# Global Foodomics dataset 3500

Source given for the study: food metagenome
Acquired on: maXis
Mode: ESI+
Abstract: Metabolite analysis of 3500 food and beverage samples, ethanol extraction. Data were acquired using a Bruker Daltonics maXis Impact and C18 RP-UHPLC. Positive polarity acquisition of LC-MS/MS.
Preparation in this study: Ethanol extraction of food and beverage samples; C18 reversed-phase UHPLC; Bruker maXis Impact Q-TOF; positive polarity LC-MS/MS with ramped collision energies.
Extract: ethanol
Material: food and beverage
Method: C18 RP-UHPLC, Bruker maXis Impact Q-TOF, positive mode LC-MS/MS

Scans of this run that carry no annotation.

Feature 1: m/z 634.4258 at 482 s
Mz <- c(107.0284, 109.1036, 133.0887, 151.0552, 155.1108, 173.1213, 229.1477, 265.2595, 308.3026, 309.2856, 310.2876, 339.2948, 352.1598, 493.3993, 494.4014, 495.4077, 525.2985, 616.4054)
y <- c(5, 7, 4, 6, 6, 5, 3, 6, 4, 13, 3, 4, 3, 100, 37, 6, 4, 4)

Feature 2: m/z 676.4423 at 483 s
Mz <- c(89.0622, 133.0898, 184.0773, 265.2599, 309.2853, 310.2893, 339.2966, 349.1907, 437.2460, 481.2755, 490.3678, 493.3991, 494.4002, 525.2945, 569.3302, 613.3613, 614.3627, 673.4383)
y <- c(10, 24, 48, 9, 100, 22, 5, 5, 8, 9, 14, 41, 11, 11, 15, 7, 10, 7)

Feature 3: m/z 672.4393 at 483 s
Mz <- c(87.0464, 89.0625, 133.0889, 146.9845, 177.1162, 184.0782, 309.2849, 310.2927, 489.3640, 490.3706, 525.3052, 569.3177, 613.3604, 614.3665, 650.0605, 650.3916, 657.3815, 672.4365)
y <- c(5, 9, 30, 8, 13, 31, 100, 18, 49, 15, 5, 6, 35, 18, 6, 6, 5, 25)

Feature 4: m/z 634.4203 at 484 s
Mz <- c(109.1032, 121.1041, 133.0901, 135.1187, 155.1087, 173.1207, 229.1490, 265.2579, 308.3040, 309.2854, 310.2895, 339.2954, 352.1601, 493.3995, 494.4025, 495.4049, 525.3004, 616.4125)
y <- c(13, 2, 3, 4, 7, 8, 4, 8, 4, 13, 3, 3, 3, 100, 35, 6, 2, 3)

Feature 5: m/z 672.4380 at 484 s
Mz <- c(89.0621, 109.1019, 133.0883, 146.9842, 177.1170, 184.0779, 265.2596, 309.2870, 310.2890, 393.2169, 481.2757, 489.3654, 490.3716, 525.2966, 613.3552, 614.3605, 650.0654, 672.4354)
y <- c(16, 5, 27, 9, 10, 57, 6, 100, 26, 6, 5, 31, 5, 9, 13, 8, 5, 12)

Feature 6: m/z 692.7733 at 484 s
Mz <- c(89.0614, 95.0895, 133.0879, 177.1179, 184.0758, 247.2482, 265.2584, 305.1643, 309.2863, 310.2881, 349.1912, 393.2201, 481.2762, 511.4105, 525.3040, 569.3295, 613.3589, 657.3842)
y <- c(5, 6, 20, 9, 23, 5, 8, 5, 100, 24, 5, 6, 9, 11, 7, 9, 7, 7)

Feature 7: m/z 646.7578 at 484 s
Mz <- c(87.0461, 89.0623, 95.0876, 133.0883, 135.1204, 149.1348, 177.1158, 184.0771, 185.0824, 265.2588, 266.2630, 309.2850, 310.2894, 393.2167, 437.2462, 481.2701, 525.3033, 569.3291)
y <- c(2, 6, 2, 8, 2, 2, 4, 100, 4, 4, 2, 31, 11, 2, 2, 3, 3, 3)

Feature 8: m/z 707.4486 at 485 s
Mz <- c(89.0622, 133.0880, 177.1158, 184.0776, 283.2723, 305.1684, 309.2861, 310.2889, 349.1927, 393.2198, 437.2413, 481.2728, 521.3970, 525.3035, 526.2964, 569.3227, 613.3555, 614.3559)
y <- c(9, 24, 8, 16, 4, 4, 100, 19, 4, 5, 6, 7, 4, 7, 4, 7, 6, 4)

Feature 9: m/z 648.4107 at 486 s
Mz <- c(89.0613, 133.0893, 135.1200, 177.1160, 184.0772, 185.0812, 261.1347, 265.2608, 287.1543, 309.2849, 310.2910, 349.1887, 393.2204, 437.2462, 481.2725, 525.3024, 526.2962, 569.3229)
y <- c(10, 20, 5, 7, 87, 6, 5, 7, 7, 100, 16, 5, 5, 9, 11, 14, 6, 10)

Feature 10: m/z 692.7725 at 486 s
Mz <- c(89.0611, 133.0892, 135.1177, 177.1166, 184.0770, 265.2578, 305.1653, 309.2867, 310.2897, 349.1908, 393.2217, 437.2465, 481.2715, 525.2988, 569.3239, 613.3641, 614.3578, 657.3828)
y <- c(11, 18, 6, 12, 20, 8, 6, 100, 27, 4, 7, 9, 11, 7, 12, 10, 5, 4)

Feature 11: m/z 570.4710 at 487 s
Mz <- c(87.0463, 89.0621, 107.0732, 124.1135, 131.0703, 133.0891, 134.0932, 177.1163, 178.1229, 195.1304, 221.1428, 283.1818, 309.2860, 310.2881, 327.2075, 371.2368, 372.2348, 570.4706)
y <- c(5, 56, 4, 4, 4, 100, 11, 56, 6, 5, 10, 7, 32, 6, 11, 83, 12, 6)

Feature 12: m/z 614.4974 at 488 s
Mz <- c(89.0619, 95.0870, 97.1051, 133.0888, 135.1203, 149.1383, 177.1152, 199.1007, 261.1373, 265.2584, 309.2858, 310.2898, 331.1795, 415.2643, 437.2463, 481.2678, 525.2978, 526.3046)
y <- c(23, 6, 4, 30, 4, 3, 11, 3, 4, 7, 100, 19, 3, 10, 4, 4, 4, 3)

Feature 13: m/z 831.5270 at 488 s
Mz <- c(89.0621, 133.0889, 177.1168, 265.2580, 305.1631, 309.2863, 310.2899, 331.1832, 393.2177, 437.2451, 481.2714, 525.3035, 525.3895, 569.3244, 828.5072, 829.0112, 829.5144, 831.5179)
y <- c(7, 18, 9, 4, 3, 100, 23, 3, 3, 5, 7, 7, 4, 4, 8, 9, 6, 97)

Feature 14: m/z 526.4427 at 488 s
Mz <- c(89.0624, 133.0888, 134.0925, 151.1017, 177.1154, 178.1175, 195.1294, 221.1398, 239.1572, 283.1832, 309.2805, 327.2101, 328.2112)
y <- c(52, 100, 8, 7, 32, 4, 4, 4, 5, 14, 5, 63, 17)

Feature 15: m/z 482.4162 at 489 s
Mz <- c(89.0609, 133.0888, 134.0931, 177.1145, 195.1228, 283.1834, 284.1805, 337.2144)
y <- c(52, 100, 8, 23, 7, 74, 14, 12)

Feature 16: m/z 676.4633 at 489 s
Mz <- c(86.0988, 89.0625, 125.0019, 133.0895, 177.1138, 184.0778, 185.0824, 186.0834, 309.2858, 310.2893, 393.2192, 437.2497, 481.2703, 525.3000, 536.4473, 569.3292, 674.4139, 676.4711)
y <- c(1, 2, 2, 3, 1, 100, 7, 1, 19, 4, 1, 1, 1, 1, 1, 2, 2, 11)

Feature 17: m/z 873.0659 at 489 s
Mz <- c(89.0620, 133.0893, 177.1158, 221.1432, 261.1360, 265.2583, 287.1566, 309.2864, 310.2901, 311.2923, 349.1915, 375.2128, 393.2189, 419.2397, 437.2462, 481.2759, 525.3013, 569.3280)
y <- c(7, 18, 9, 2, 2, 3, 2, 100, 23, 3, 2, 2, 3, 3, 3, 4, 5, 3)

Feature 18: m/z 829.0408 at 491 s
Mz <- c(89.0622, 133.0892, 155.0756, 177.1165, 265.2596, 287.1563, 309.2863, 310.2907, 311.2940, 331.1811, 349.1909, 375.2115, 393.2188, 419.2402, 437.2456, 481.2723, 525.3007, 569.3277)
y <- c(7, 19, 2, 7, 4, 3, 100, 20, 3, 3, 3, 3, 2, 2, 3, 5, 4, 3)

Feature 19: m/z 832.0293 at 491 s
Mz <- c(89.0621, 133.0892, 177.1167, 265.2606, 309.2865, 310.2890, 349.1943, 375.2112, 393.2182, 437.2472, 481.2714, 525.2997, 569.3293, 809.5068, 828.5076, 829.0151, 829.5133, 832.0204)
y <- c(6, 13, 7, 4, 100, 20, 3, 3, 3, 3, 5, 5, 3, 4, 6, 6, 5, 75)

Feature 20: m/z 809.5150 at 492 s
Mz <- c(89.0620, 133.0881, 155.0735, 177.1158, 265.2591, 305.1629, 309.2864, 310.2898, 311.2926, 349.1922, 393.2186, 437.2485, 481.2736, 525.3004, 806.4988, 806.9998, 807.4963, 809.5050)
y <- c(5, 13, 2, 5, 5, 2, 100, 23, 3, 2, 2, 4, 4, 4, 8, 7, 4, 78)

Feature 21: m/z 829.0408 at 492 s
Mz <- c(89.0619, 133.0894, 155.0752, 177.1171, 265.2591, 305.1626, 309.2869, 310.2896, 311.2914, 331.1836, 349.1953, 393.2180, 437.2459, 463.2672, 481.2710, 525.3003, 569.3266, 569.4171)
y <- c(6, 14, 2, 7, 3, 2, 100, 21, 2, 3, 2, 2, 2, 2, 3, 3, 2, 2)

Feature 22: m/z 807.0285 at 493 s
Mz <- c(89.0624, 133.0887, 177.1165, 221.1432, 261.1360, 265.2599, 287.1546, 309.2867, 310.2899, 311.2928, 331.1837, 349.1898, 375.2081, 393.2192, 419.2416, 437.2488, 481.2760, 525.3016)
y <- c(6, 16, 7, 2, 2, 4, 2, 100, 20, 2, 2, 3, 3, 3, 2, 3, 4, 2)

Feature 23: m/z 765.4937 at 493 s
Mz <- c(89.0625, 133.0888, 177.1170, 261.1371, 265.2613, 305.1638, 309.2866, 310.2885, 311.2964, 331.1819, 393.2175, 437.2468, 481.2755, 525.2994, 569.4172, 762.4689, 762.9720, 763.4689)
y <- c(5, 12, 5, 3, 4, 4, 100, 24, 3, 3, 3, 7, 5, 3, 2, 11, 9, 6)

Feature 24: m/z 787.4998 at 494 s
Mz <- c(89.0628, 133.0886, 177.1166, 243.1294, 265.2572, 309.2862, 310.2897, 311.2927, 393.2194, 437.2451, 481.2735, 525.3027, 765.4769, 765.9801, 784.4808, 784.9836, 785.4908, 787.4928)
y <- c(6, 13, 5, 2, 5, 100, 25, 4, 3, 4, 5, 2, 4, 2, 10, 9, 4, 93)

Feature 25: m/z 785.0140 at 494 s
Mz <- c(89.0621, 111.0470, 133.0899, 155.0740, 177.1149, 261.1395, 265.2603, 287.1570, 309.2867, 310.2899, 311.2902, 331.1859, 349.1917, 393.2197, 419.2392, 437.2473, 481.2757, 525.3049)
y <- c(5, 2, 15, 2, 6, 2, 4, 2, 100, 20, 2, 2, 2, 3, 2, 2, 3, 2)

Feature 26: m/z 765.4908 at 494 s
Mz <- c(89.0631, 133.0891, 177.1176, 265.2579, 287.1582, 309.2288, 309.2864, 310.2903, 311.2958, 349.1887, 393.2153, 437.2474, 481.2755, 525.3028, 743.4649, 762.4685, 762.9735, 763.4679)
y <- c(6, 10, 6, 4, 3, 3, 100, 24, 3, 3, 3, 3, 3, 3, 2, 9, 9, 5)

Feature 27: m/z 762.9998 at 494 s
Mz <- c(89.0621, 133.0888, 137.0642, 155.0740, 177.1167, 243.1305, 261.1359, 265.2578, 287.1567, 305.1646, 309.2863, 310.2890, 311.2936, 349.1887, 393.2203, 437.2455, 481.2762, 759.5043)
y <- c(5, 15, 2, 2, 5, 2, 3, 4, 2, 2, 100, 23, 2, 2, 2, 3, 2, 2)

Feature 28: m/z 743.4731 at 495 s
Mz <- c(89.0624, 111.0476, 133.0897, 177.1171, 265.2590, 305.1640, 309.2862, 310.2894, 311.2965, 349.1945, 393.2206, 437.2463, 481.2707, 721.4506, 740.4559, 740.9573, 741.4628, 743.4647)
y <- c(6, 2, 12, 6, 6, 3, 100, 21, 2, 2, 3, 3, 3, 2, 8, 6, 5, 88)

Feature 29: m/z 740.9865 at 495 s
Mz <- c(89.0626, 121.1003, 133.0888, 135.1224, 177.1157, 199.0999, 261.1347, 265.2583, 287.1551, 309.2866, 310.2895, 311.2928, 331.1882, 349.1902, 375.2108, 393.2151, 437.2458, 481.2758)
y <- c(6, 2, 14, 2, 4, 2, 2, 7, 3, 100, 20, 4, 3, 3, 3, 2, 2, 3)

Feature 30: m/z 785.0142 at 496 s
Mz <- c(89.0625, 133.0891, 135.1178, 177.1158, 221.1420, 243.1283, 261.1384, 265.2593, 305.1643, 309.2870, 310.2896, 311.2911, 327.2077, 331.1868, 393.2202, 437.2489, 481.2733, 701.4937)
y <- c(5, 10, 2, 6, 2, 2, 2, 3, 2, 100, 21, 3, 2, 2, 3, 3, 2, 2)

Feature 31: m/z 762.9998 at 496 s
Mz <- c(89.0621, 133.0890, 155.0742, 177.1169, 243.1273, 261.1384, 265.2595, 287.1538, 305.1649, 309.2864, 310.2898, 311.2896, 331.1838, 375.2090, 437.2473, 481.2744, 759.5059, 760.4943)
y <- c(5, 12, 2, 6, 2, 2, 3, 2, 2, 100, 21, 2, 2, 2, 3, 2, 4, 2)

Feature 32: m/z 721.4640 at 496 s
Mz <- c(87.0459, 89.0635, 133.0894, 135.1198, 177.1157, 184.0793, 243.1296, 265.2609, 287.1477, 309.2866, 310.2901, 375.2107, 393.2193, 437.2502, 718.4426, 718.9429, 719.4459, 719.9462)
y <- c(2, 5, 13, 3, 4, 8, 3, 6, 3, 100, 29, 3, 4, 4, 11, 9, 5, 2)

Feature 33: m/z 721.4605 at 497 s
Mz <- c(89.0627, 95.0864, 133.0867, 177.1185, 184.0790, 243.1253, 247.2466, 265.2593, 305.1621, 309.2862, 310.2890, 311.2945, 331.1846, 393.2193, 718.4418, 718.9472, 719.4440, 721.4519)
y <- c(3, 3, 5, 4, 5, 2, 2, 7, 2, 88, 19, 3, 2, 2, 9, 6, 2, 100)

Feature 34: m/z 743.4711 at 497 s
Mz <- c(87.0451, 89.0628, 133.0890, 177.1164, 184.0780, 199.1034, 265.2568, 309.2864, 310.2900, 311.2910, 393.2194, 437.2438, 481.2722, 740.4567, 740.9563, 741.4572, 741.9568, 743.4652)
y <- c(2, 5, 11, 5, 2, 2, 2, 85, 21, 3, 2, 3, 2, 7, 6, 3, 2, 100)

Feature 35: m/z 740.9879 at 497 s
Mz <- c(89.0622, 131.0736, 133.0892, 135.1203, 177.1155, 184.0785, 243.1287, 247.2487, 265.2577, 287.1566, 309.2870, 310.2896, 311.2922, 331.1855, 349.1912, 393.2218, 437.2479, 553.4612)
y <- c(4, 2, 15, 2, 4, 4, 3, 2, 3, 2, 100, 22, 3, 2, 2, 3, 3, 2)

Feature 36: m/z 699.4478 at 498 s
Mz <- c(133.0888, 177.1174, 184.0764, 220.1742, 247.2501, 265.2590, 309.2867, 310.2899, 318.1565, 392.1934, 437.2480, 519.2770, 623.3194, 630.4271, 631.4237, 696.4339, 696.9391, 697.4264)
y <- c(10, 4, 5, 3, 5, 7, 100, 20, 3, 3, 3, 5, 6, 8, 3, 7, 7, 4)

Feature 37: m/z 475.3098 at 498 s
Mz <- c(147.1227, 175.0188, 251.0531, 252.0563, 253.0591, 269.0697, 307.0672, 307.1171, 308.1213, 309.1261, 325.1397, 363.1816, 364.1827, 365.1778, 381.1885, 419.2428, 420.2515)
y <- c(2, 3, 100, 13, 2, 1, 3, 98, 17, 3, 1, 92, 19, 3, 2, 8, 2)

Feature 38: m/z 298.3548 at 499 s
Mz <- c(256.2718, 298.3551)
y <- c(30, 100)

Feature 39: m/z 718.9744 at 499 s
Mz <- c(89.0628, 133.0888, 155.0737, 177.1183, 184.0780, 243.1280, 265.2583, 309.2860, 310.2905, 331.1832, 353.3154, 367.2510, 393.2191, 437.2518, 657.4789, 701.4896, 715.4780, 716.4801)
y <- c(6, 16, 3, 6, 10, 3, 7, 100, 20, 2, 2, 3, 2, 3, 3, 3, 10, 6)

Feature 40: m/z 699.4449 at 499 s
Mz <- c(89.0622, 133.0875, 155.0742, 177.1144, 184.0782, 261.1375, 265.2599, 309.2860, 310.2905, 311.2934, 367.2549, 519.2698, 623.3167, 630.4289, 677.4259, 696.4291, 697.4296, 699.4378)
y <- c(3, 5, 4, 3, 13, 4, 5, 82, 18, 3, 5, 4, 4, 3, 5, 7, 4, 100)

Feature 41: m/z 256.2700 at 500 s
Mz <- c(74.0643, 88.0791, 100.0816, 102.0938, 116.1085, 130.1265, 214.2245, 256.2696)
y <- c(2, 11, 2, 7, 3, 2, 2, 100)

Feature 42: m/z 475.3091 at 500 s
Mz <- c(147.1178, 251.0531, 252.0314, 252.0587, 307.0719, 307.1174, 308.1195, 309.1214, 363.1823, 364.1869, 419.2507, 420.2511)
y <- c(3, 92, 2, 10, 3, 83, 18, 3, 100, 23, 6, 5)

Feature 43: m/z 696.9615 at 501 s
Mz <- c(87.0466, 89.0640, 133.0899, 177.1189, 184.0782, 185.0765, 309.2877, 310.2943, 353.2754, 365.1218, 367.2549, 368.2601, 369.2664, 419.2365, 693.4965, 693.9454, 694.4304, 694.4918)
y <- c(3, 3, 7, 2, 63, 2, 53, 7, 8, 5, 100, 16, 4, 2, 4, 3, 3, 5)

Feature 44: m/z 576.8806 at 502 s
Mz <- c(89.0641, 95.0868, 123.1189, 133.1005, 137.1423, 147.1205, 263.2455, 307.2715, 308.2514, 308.2763, 309.2885, 353.2767)
y <- c(8, 11, 8, 8, 9, 9, 8, 100, 10, 18, 9, 9)

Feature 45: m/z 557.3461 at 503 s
Mz <- c(81.0739, 95.0872, 108.0987, 109.1055, 121.1069, 123.1236, 133.0916, 161.1348, 263.2383, 307.2716, 308.2775, 393.2272, 437.2374, 479.2621, 554.3375, 554.3794, 554.8797, 557.3433)
y <- c(2, 4, 2, 2, 1, 2, 2, 1, 2, 21, 5, 2, 1, 2, 2, 4, 2, 100)

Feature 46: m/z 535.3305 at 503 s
Mz <- c(89.0632, 95.0872, 99.0457, 109.1046, 123.1197, 133.0905, 137.1371, 203.0589, 263.2449, 307.2699, 308.2115, 308.2769, 309.2819, 363.1803, 497.2972, 521.2656, 532.3246, 535.3306)
y <- c(3, 3, 2, 2, 2, 2, 2, 2, 2, 19, 2, 3, 2, 2, 4, 2, 3, 100)

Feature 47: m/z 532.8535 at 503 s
Mz <- c(81.0724, 89.0629, 95.0882, 99.0468, 109.1024, 133.0902, 149.1370, 173.0857, 263.2410, 307.2706, 308.2752, 309.2838, 365.1123, 521.2607)
y <- c(13, 10, 10, 12, 19, 10, 10, 8, 10, 100, 35, 8, 8, 9)

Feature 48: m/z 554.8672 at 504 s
Mz <- c(99.0458, 107.0868, 109.1044, 133.1036, 137.1359, 307.2705, 308.2747, 309.2899)
y <- c(18, 14, 15, 14, 15, 100, 48, 13)

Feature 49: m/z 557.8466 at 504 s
Mz <- c(89.0628, 95.0875, 123.1253, 133.0885, 147.1176, 307.2708, 554.8860, 555.3893, 557.8469)
y <- c(14, 12, 12, 18, 9, 56, 13, 9, 100)

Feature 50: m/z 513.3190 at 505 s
Mz <- c(81.0725, 95.0872, 307.2690, 308.2729, 477.2458, 513.3155)
y <- c(6, 9, 17, 4, 5, 100)

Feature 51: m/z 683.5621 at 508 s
Mz <- c(109.1046, 231.1477, 350.2675, 350.7700, 353.2757, 354.2792, 355.2820, 495.4182, 496.4219, 497.4245)
y <- c(1, 1, 7, 3, 100, 22, 3, 11, 6, 1)

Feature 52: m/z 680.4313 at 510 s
Mz <- c(95.0891, 97.1025, 109.1042, 110.1070, 155.0159, 155.1109, 173.1216, 184.0788, 229.1495, 242.1452, 267.2744, 341.3141, 342.3163, 353.2765, 354.3070, 495.4177, 496.4228, 497.4223)
y <- c(3, 2, 11, 1, 1, 7, 8, 5, 7, 7, 5, 8, 2, 5, 3, 100, 39, 6)

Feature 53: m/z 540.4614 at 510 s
Mz <- c(89.0632, 133.0885, 177.1179, 327.2104, 328.2156, 365.1183, 537.8534)
y <- c(40, 100, 43, 57, 8, 10, 11)

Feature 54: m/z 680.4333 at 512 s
Mz <- c(109.1041, 155.1105, 173.1228, 184.0783, 229.1514, 242.1469, 267.2760, 309.2901, 311.2924, 341.3145, 342.3290, 495.4173, 496.4221, 497.4269, 520.4575, 677.4146, 677.4970, 678.5021)
y <- c(8, 5, 7, 9, 5, 5, 7, 4, 3, 6, 3, 100, 48, 8, 3, 3, 30, 16)

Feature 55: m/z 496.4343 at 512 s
Mz <- c(89.0627, 133.0887, 140.0757, 177.1167, 195.1365, 283.1849, 493.8238)
y <- c(49, 100, 24, 37, 23, 96, 24)

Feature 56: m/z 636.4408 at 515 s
Mz <- c(95.0896, 109.1044, 155.1106, 173.1199, 184.0788, 198.1536, 229.1478, 267.2787, 309.2864, 310.2900, 310.3178, 341.3141, 352.1634, 495.4189, 496.4214, 497.4266, 618.4296, 619.4303)
y <- c(2, 11, 5, 4, 2, 5, 5, 4, 6, 2, 2, 6, 3, 100, 36, 4, 3, 2)

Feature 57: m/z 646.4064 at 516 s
Mz <- c(89.0621, 95.0899, 133.0902, 135.1229, 155.0743, 184.0777, 307.2706, 309.2334, 309.2881, 310.2910, 311.2987, 349.1878, 393.2224, 644.8976, 646.4061)
y <- c(4, 3, 3, 3, 2, 8, 3, 3, 48, 8, 6, 2, 2, 2, 100)

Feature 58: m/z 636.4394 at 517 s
Mz <- c(109.1047, 155.1103, 173.1210, 180.1441, 184.0777, 198.1552, 229.1480, 267.2747, 278.1192, 309.2871, 310.3163, 341.3129, 352.1610, 495.4168, 496.4209, 497.4255, 602.8721, 618.4310)
y <- c(11, 5, 6, 2, 2, 6, 6, 4, 2, 4, 2, 5, 3, 100, 32, 5, 2, 4)

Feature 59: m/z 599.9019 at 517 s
Mz <- c(87.0478, 89.0627, 99.0464, 109.1050, 123.1182, 133.0892, 135.1217, 177.1158, 217.1150, 265.2596, 309.2871, 310.2890, 311.2983, 393.2157, 435.2306, 479.2558, 523.2830, 568.3260)
y <- c(2, 3, 4, 2, 2, 7, 2, 2, 2, 3, 100, 22, 3, 2, 2, 2, 2, 2)

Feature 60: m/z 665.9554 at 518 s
Mz <- c(89.0648, 99.0482, 111.0501, 129.0599, 133.0919, 155.0759, 177.1196, 265.2653, 309.2934, 310.2951, 311.3014, 393.2254, 435.2400, 437.2565, 479.2665, 523.2982, 523.4215, 622.0580)
y <- c(3, 2, 2, 1, 8, 2, 3, 2, 100, 18, 3, 2, 2, 1, 2, 2, 2, 2)

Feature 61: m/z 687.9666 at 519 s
Mz <- c(89.0647, 99.0485, 113.0641, 129.0614, 133.0912, 144.0842, 177.1205, 184.0806, 309.2937, 310.2977, 311.3009, 536.3597, 665.4255, 684.4621)
y <- c(6, 3, 2, 2, 10, 4, 5, 7, 100, 26, 4, 2, 3, 2)

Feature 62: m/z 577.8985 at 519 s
Mz <- c(83.0887, 133.0910, 149.1359, 309.2934, 310.2942)
y <- c(4, 5, 4, 100, 18)

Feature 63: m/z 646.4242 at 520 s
Mz <- c(89.0648, 95.0923, 99.0495, 133.0917, 177.1207, 309.2948, 310.2976, 311.3026, 349.2010, 391.2173, 393.2281, 435.2455, 437.2573, 479.2686, 523.3029, 643.4122, 643.9185, 646.4226)
y <- c(2, 1, 1, 2, 1, 36, 9, 1, 1, 1, 1, 1, 1, 1, 1, 1, 1, 100)

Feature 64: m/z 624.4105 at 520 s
Mz <- c(133.0928, 309.2949, 310.2992, 311.2991, 393.9897, 413.9967, 415.9941, 456.0120, 476.0167, 478.0139, 540.0341, 541.0344, 558.0470, 622.0607, 624.4090)
y <- c(2, 32, 8, 1, 2, 1, 1, 1, 2, 4, 10, 1, 4, 100, 82)

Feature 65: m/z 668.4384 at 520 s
Mz <- c(87.0512, 89.0658, 109.1088, 133.0942, 144.0842, 184.0869, 305.1801, 309.2385, 309.2944, 310.2993, 311.3030, 437.2555, 481.2876, 525.3033, 602.3965, 611.3563, 622.0613, 668.4379)
y <- c(3, 3, 2, 7, 3, 2, 2, 2, 69, 15, 2, 4, 2, 2, 3, 3, 9, 100)

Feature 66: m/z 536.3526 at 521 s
Mz <- c(95.0914, 99.0489, 265.2668, 283.2849, 309.2944, 310.2988, 365.1232, 533.3436, 533.3759, 536.3533)
y <- c(4, 3, 4, 5, 53, 14, 5, 4, 4, 100)

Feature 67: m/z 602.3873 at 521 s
Mz <- c(89.0634, 99.0482, 121.1047, 133.0910, 135.1224, 265.2631, 309.2904, 310.2938, 311.2982, 349.1963, 393.2230, 435.2347, 437.2482, 479.2632, 523.2912, 599.3751, 599.8825, 602.3864)
y <- c(1, 1, 1, 1, 1, 1, 35, 8, 1, 1, 1, 1, 1, 1, 1, 1, 1, 100)

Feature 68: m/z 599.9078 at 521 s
Mz <- c(89.0636, 99.0480, 111.0483, 133.0910, 135.1223, 155.0771, 177.1183, 247.2504, 265.2626, 309.2904, 310.2943, 311.2972, 349.1956, 391.2070, 393.2247, 435.2366, 437.2535, 479.2647)
y <- c(3, 2, 1, 6, 1, 1, 2, 2, 3, 100, 23, 2, 2, 1, 2, 2, 2, 2)

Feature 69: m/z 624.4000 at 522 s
Mz <- c(309.2907, 310.2943, 393.9850, 413.9920, 415.9874, 456.0034, 476.0110, 478.0059, 540.0256, 541.0302, 558.0373, 622.0518, 624.3998)
y <- c(15, 4, 1, 1, 1, 2, 2, 4, 10, 2, 4, 100, 35)

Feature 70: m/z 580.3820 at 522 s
Mz <- c(89.0638, 95.0892, 99.0480, 121.1061, 133.0910, 135.1218, 177.1183, 265.2618, 309.2903, 310.2941, 311.2960, 349.1993, 391.2076, 435.2365, 437.2504, 479.2645, 577.3626, 577.8673)
y <- c(4, 2, 2, 2, 5, 1, 2, 2, 100, 24, 3, 2, 2, 2, 2, 2, 3, 2)

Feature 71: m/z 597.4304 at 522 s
Mz <- c(89.0638, 95.0891, 99.0476, 133.0906, 135.1204, 155.0762, 177.1175, 265.2631, 305.1678, 309.2904, 310.2937, 347.1839, 349.1985, 391.2089, 393.2233, 435.2363, 479.2642, 523.2935)
y <- c(4, 2, 3, 5, 2, 1, 2, 3, 1, 100, 19, 2, 2, 2, 2, 3, 2, 2)

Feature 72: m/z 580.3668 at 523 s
Mz <- c(89.0625, 95.0882, 99.0470, 121.1040, 133.0903, 135.1204, 265.2589, 309.2875, 310.2907, 311.2966, 349.1944, 391.2046, 393.2216, 435.2314, 479.2603, 577.3600, 577.8578, 580.3668)
y <- c(1, 1, 1, 1, 1, 1, 1, 33, 8, 1, 1, 1, 1, 1, 1, 1, 1, 100)

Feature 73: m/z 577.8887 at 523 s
Mz <- c(89.0626, 95.0880, 99.0468, 111.0474, 133.0897, 135.1212, 155.0750, 177.1173, 265.2600, 305.1671, 309.2874, 310.2913, 311.2940, 349.1941, 391.2075, 435.2318, 479.2613, 523.2859)
y <- c(3, 2, 2, 2, 5, 2, 2, 2, 3, 2, 100, 22, 2, 2, 2, 3, 2, 1)

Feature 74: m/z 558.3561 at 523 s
Mz <- c(89.0624, 95.0888, 99.0471, 111.0476, 121.1050, 133.0897, 135.1193, 265.2598, 309.2874, 310.2911, 311.2921, 391.2073, 435.2333, 477.2432, 479.2581, 555.3456, 555.8446, 558.3528)
y <- c(1, 1, 1, 1, 1, 2, 1, 1, 37, 9, 1, 1, 1, 1, 1, 1, 1, 100)
